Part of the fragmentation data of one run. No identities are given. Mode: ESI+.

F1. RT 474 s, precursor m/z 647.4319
343.1948/100, 344.1966/26, 361.2057/18, 362.2039/11, 327.2125/9, 298.1917/6, 647.4387/5, 149.0655/5, 344.2353/5, 352.2222/5, 225.1102/4, 346.2864/4, 467.3219/4, 184.0775/4

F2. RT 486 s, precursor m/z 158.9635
146.0840/100, 131.0618/13, 128.9740/11

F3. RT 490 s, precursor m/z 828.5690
184.0728/100, 828.5731/28, 620.4180/20, 294.9326/16, 769.4596/14, 185.0794/13, 243.9382/13, 489.8861/13, 714.7188/13, 206.8923/13, 237.1694/13, 499.8382/13, 421.9155/13, 825.9570/13

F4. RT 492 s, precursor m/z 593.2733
593.2727/100, 533.2538/8, 534.2448/4, 590.2454/4, 225.2144/3, 347.1938/3, 521.0450/3, 168.9329/3, 210.0499/3, 289.1573/3, 330.1575/3, 575.0062/3, 262.9175/3, 472.3554/3

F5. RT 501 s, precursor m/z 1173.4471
587.2297/100, 588.2308/37, 589.2365/19, 587.4291/7, 450.9566/6, 1117.3384/6, 221.1892/5, 397.2772/5, 417.2442/5, 835.5081/5, 939.4527/5, 1160.7322/5, 940.0323/5, 1131.3719/4

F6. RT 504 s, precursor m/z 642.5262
642.5339/100, 145.0499/24, 507.1934/24, 377.2377/20, 137.1363/19, 155.1450/19, 639.4183/18, 372.2289/17, 471.3492/17, 158.9709/17, 182.1249/17, 401.2377/16, 587.4330/16, 299.1896/16

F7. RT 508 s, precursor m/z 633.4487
633.4474/100, 331.2278/53, 109.1034/41, 359.2583/40, 215.1795/34, 133.1031/31, 141.0707/31, 285.2183/31, 131.0848/30, 149.0979/28, 267.2083/28, 119.0873/28, 161.1326/28, 201.1646/26

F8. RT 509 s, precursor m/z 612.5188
612.5214/100, 297.2070/36, 298.2097/13, 195.1715/10, 239.2301/8, 258.1323/5, 319.1784/5, 138.1448/4, 161.1310/4, 277.1374/4, 103.0397/4, 145.1025/4, 193.0968/4, 295.1889/4

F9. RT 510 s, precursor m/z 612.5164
612.5193/100, 297.2068/40, 195.1752/17, 298.2124/14, 341.1511/11, 448.2267/10, 121.0996/10, 239.1476/10, 93.0695/9, 159.0463/9, 340.1594/8, 200.9545/8, 135.1163/8, 223.1204/8

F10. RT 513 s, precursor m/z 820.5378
761.4619/100, 820.5367/80, 637.4675/42, 226.9567/34, 407.1476/24, 453.0048/21, 415.8798/20, 359.2532/19, 438.2468/19, 469.1358/19, 283.1994/18, 760.5438/17, 378.2450/17, 816.6063/17

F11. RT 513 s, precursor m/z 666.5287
666.5248/100, 213.0721/34, 110.0688/23, 488.2014/22, 341.1769/20, 200.9538/20, 263.1223/19, 193.0956/18, 161.1313/18, 309.1893/18, 311.9389/18, 285.2863/17, 327.0057/17, 240.9947/17

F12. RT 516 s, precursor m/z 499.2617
341.1784/100, 499.2552/48, 361.1570/44, 315.1654/43, 226.9510/42, 342.1810/39, 280.1277/37, 418.2354/34, 316.1628/33, 348.1458/25, 385.2307/21, 370.1639/20, 333.2469/19, 146.0463/18

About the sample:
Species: Acropora yongei
MS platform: maXis
Preparation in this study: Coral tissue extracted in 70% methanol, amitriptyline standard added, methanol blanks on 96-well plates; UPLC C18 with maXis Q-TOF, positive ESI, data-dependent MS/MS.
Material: coral tissue extract
Extract: 70% methanol
Method: C18 UPLC, positive ESI, maXis Q-TOF
Title: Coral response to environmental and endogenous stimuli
